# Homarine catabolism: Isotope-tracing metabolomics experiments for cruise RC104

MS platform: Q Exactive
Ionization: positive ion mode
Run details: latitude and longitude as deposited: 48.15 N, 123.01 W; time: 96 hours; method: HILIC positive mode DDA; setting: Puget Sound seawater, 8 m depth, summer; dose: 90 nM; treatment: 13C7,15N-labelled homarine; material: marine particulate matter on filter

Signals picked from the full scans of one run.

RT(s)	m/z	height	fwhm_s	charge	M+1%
777	124.0062	2.5e4	32	-	-
777	608.0881	2.0e4	26	-	-
777	251.9940	1.7e4	32	-	-
777	97.0287	1.1e4	70	-	-
777	344.9549	9.4e3	26	-	-
777	359.1379	8.9e3	11	-	-
777	214.9742	8.4e3	57	-	-
777	402.0635	7.9e3	19	-	-
778	190.0473	4.1e4	34	-	-
778	223.0560	9.3e3	20	-	-
778	187.1262	8.5e3	11	-	-
780	423.0295	8.5e3	17	-	-
781	168.0289	7.8e3	16	-	-
782	401.0602	6.7e4	23	-	-
782	277.1390	1.5e4	22	-	-
782	319.1149	9.6e3	7	-	-
784	123.0552	1.2e4	53	-	-
784	180.1089	1.1e4	88	-	-
785	338.0898	2.5e4	22	-	-
785	251.0509	2.2e4	22	-	-
785	122.6879	9.9e3	49	-	-
785	83.5363	8.5e3	26	-	-
787	83.0657	9.4e3	60	-	-
788	296.0290	1.3e4	24	-	-
788	126.0774	1.1e4	170	-	-
788	310.0350	9.2e3	23	-	-
788	214.0694	8.2e3	16	-	-
788	111.5410	8.1e3	23	-	-
790	98.9950	2.8e4	163	-	-
790	270.1478	8.3e3	50	-	-
791	95.0495	3.3e4	30	-	-
791	275.1709	3.2e4	16	-	-
791	262.1505	1.8e4	17	-	-
791	440.1157	1.5e4	23	-	-
791	457.1865	9.1e3	19	-	-
791	154.0047	9.0e3	29	-	-
792	347.1667	1.5e4	19	-	-
792	234.1445	1.4e4	25	-	-
792	274.0338	1.3e4	32	-	-
792	204.1340	8.9e3	20	-	-
792	229.1988	7.9e3	16	-	-
794	164.0531	1.8e4	33	-	-
795	303.1770	7.2e4	19	1	12
795	123.0315	2.8e4	48	-	-
795	139.0072	1.1e4	66	-	-
795	357.0424	1.1e4	17	-	-
795	83.0560	1.0e4	66	-	-
795	232.0924	7.8e3	29	-	-
797	159.0169	1.8e4	13	-	-
797	308.1156	1.5e4	17	-	-
797	289.1613	1.2e4	14	-	-
797	68.0501	9.8e3	83	-	-
797	256.9753	9.4e3	99	-	-
797	170.0268	8.2e3	29	-	-
797	113.0711	8.1e3	17	-	-
798	137.0558	8.0e3	17	-	-
800	398.0688	9.9e3	16	-	-
800	133.0632	8.7e3	37	-	-
800	187.1261	7.9e3	61	-	-
801	141.0062	3.9e4	16	-	-
801	89.0601	7.7e3	56	-	-
802	261.1553	5.6e4	17	1	13
802	334.0890	1.8e4	94	-	-
804	205.0221	1.3e4	19	-	-
804	137.0456	1.2e4	51	-	-
804	168.0500	9.6e3	94	-	-
804	123.3941	9.3e3	43	-	-
805	141.0002	6.3e4	50	-	-
805	141.0062	3.3e4	8	-	-
805	112.0507	2.4e4	40	-	-
805	246.0485	1.1e4	44	-	-
805	305.1450	1.1e4	13	-	-
805	168.0252	8.0e3	47	-	-
805	398.9669	7.8e3	31	-	-
807	232.1401	2.6e4	20	-	-
807	109.0286	1.5e4	29	-	-
807	114.9554	8.0e3	30	-	-
807	501.9128	7.9e3	51	-	-
808	393.6549	2.8e4	18	2	44
808	304.1610	2.2e4	23	-	-
808	396.9694	1.6e4	61	-	-
808	276.1550	1.4e4	21	-	-
808	197.9717	1.1e4	36	-	-
808	135.1015	8.0e3	39	-	-
808	164.0080	8.0e3	17	-	-
810	261.9457	1.0e4	61	-	-
810	229.9496	9.8e3	70	-	-
810	186.0357	8.4e3	36	-	-
810	434.9288	7.8e3	38	-	-
811	324.0585	1.5e4	13	-	-
811	300.9650	1.1e4	11	-	-
811	92.0710	1.1e4	42	-	-
812	199.0412	7.1e4	102	1	19
812	128.9534	1.3e4	34	-	-
812	244.0663	1.1e4	21	-	-
812	106.0526	1.0e4	21	-	-
814	140.9969	4.4e4	116	-	-
814	96.9576	2.2e4	88	-	-
814	127.0865	1.1e4	83	-	-
815	522.2023	2.4e4	31	-	-
815	164.0800	1.5e4	23	-	-
815	290.2685	9.3e3	41	-	-
815	161.0140	8.2e3	31	-	-
817	159.0169	1.4e4	23	-	-
817	137.9801	1.2e4	55	-	-
817	63.0641	8.3e3	90	-	-
817	123.3942	7.8e3	16	-	-
818	344.9548	1.4e4	40	-	-
818	273.0365	1.1e4	27	-	-
818	414.9798	9.8e3	38	-	-
818	313.0510	9.4e3	17	-	-
819	223.0206	9.9e3	44	-	-
819	165.1465	9.0e3	64	-	-
821	95.0495	4.5e4	13	-	-
821	165.0507	1.8e4	30	-	-
821	262.1393	1.1e4	27	-	-
821	220.9192	1.0e4	71	-	-
821	62.9824	9.0e3	63	-	-
821	368.9572	8.2e3	79	-	-
822	187.1438	1.6e4	17	-	-
822	285.0927	1.2e4	23	-	-
822	237.0155	7.7e3	29	-	-
824	584.0881	2.5e4	20	-	-
824	164.0533	1.3e4	9	-	-
824	219.0049	1.3e4	36	-	-
824	200.0417	1.2e4	9	-	-
824	346.9494	1.2e4	54	-	-
824	559.2237	1.0e4	14	-	-
824	95.0859	9.4e3	37	-	-
824	123.0552	9.4e3	23	-	-
824	405.0087	9.1e3	22	-	-
825	95.0485	3.9e4	6	-	-
825	158.0147	1.9e4	71	-	-
825	106.0525	1.0e4	6	-	-
825	240.1420	8.4e3	61	-	-
825	273.2531	7.9e3	15	-	-
826	198.0088	3.3e4	86	-	-
826	156.9839	1.7e4	16	-	-
826	99.0406	8.9e3	107	-	-
828	150.0265	7.8e3	49	-	-
828	497.9179	7.7e3	14	-	-
830	95.0495	4.2e4	14	-	-
830	113.0711	9.1e3	47	-	-
830	397.9704	8.7e3	57	-	-
831	239.0210	5.9e4	93	-	-
831	267.9760	1.7e4	73	-	-
831	219.9890	1.3e4	67	-	-
831	201.0010	1.1e4	43	-	-
831	185.0257	8.7e3	86	-	-
831	123.3940	8.7e3	9	-	-
831	125.0469	8.2e3	24	-	-
832	126.0314	3.6e4	69	-	-
832	311.9657	9.5e3	53	-	-
832	222.0238	8.9e3	41	-	-
832	167.0430	8.6e3	90	-	-
834	241.0185	2.4e4	76	-	-
834	139.0280	1.3e4	44	-	-
834	398.9668	9.1e3	31	-	-
835	239.9846	1.7e4	60	-	-
835	99.9877	1.1e4	70	-	-
835	352.2589	1.1e4	29	-	-
837	171.9591	4.5e4	108	-	-
837	190.9561	1.4e4	20	-	-
837	159.0168	1.1e4	6	-	-
837	62.9824	9.2e3	20	-	-
837	117.0660	8.7e3	34	-	-
838	123.0487	3.7e4	83	-	-
838	120.9723	2.9e4	69	-	-
838	159.0075	1.4e4	47	-	-
838	412.9468	1.2e4	69	-	-
838	186.9438	1.2e4	20	-	-
838	453.9733	1.1e4	79	-	-
838	162.9288	9.7e3	61	-	-
838	319.1143	9.3e3	46	-	-
838	352.9796	8.1e3	53	-	-
839	141.0062	2.6e4	9	-	-
839	239.9638	1.7e4	67	-	-
839	143.0394	1.2e4	114	-	-
839	208.1694	8.8e3	19	-	-
839	186.0358	7.9e3	23	-	-
839	123.3942	7.9e3	24	-	-
839	286.9850	7.8e3	24	-	-
841	237.9870	4.2e4	67	-	-
841	212.9857	3.4e4	156	-	-
841	221.0230	3.0e4	79	-	-
841	253.9644	2.1e4	70	-	-
841	123.0315	2.1e4	11	-	-
841	238.9877	1.7e4	60	-	-
841	364.0645	1.5e4	33	-	-
841	496.9166	1.3e4	30	-	-
841	123.0654	8.7e3	105	-	-
842	200.0420	1.8e4	27	-	-
842	243.0261	1.7e4	40	-	-
842	237.0005	1.3e4	27	-	-
842	142.0479	1.3e4	56	-	-
842	214.9742	1.1e4	27	-	-
842	283.0184	1.0e4	17	-	-
842	303.9586	8.9e3	30	-	-
842	517.8905	8.1e3	38	-	-
844	145.9342	1.2e4	166	-	-
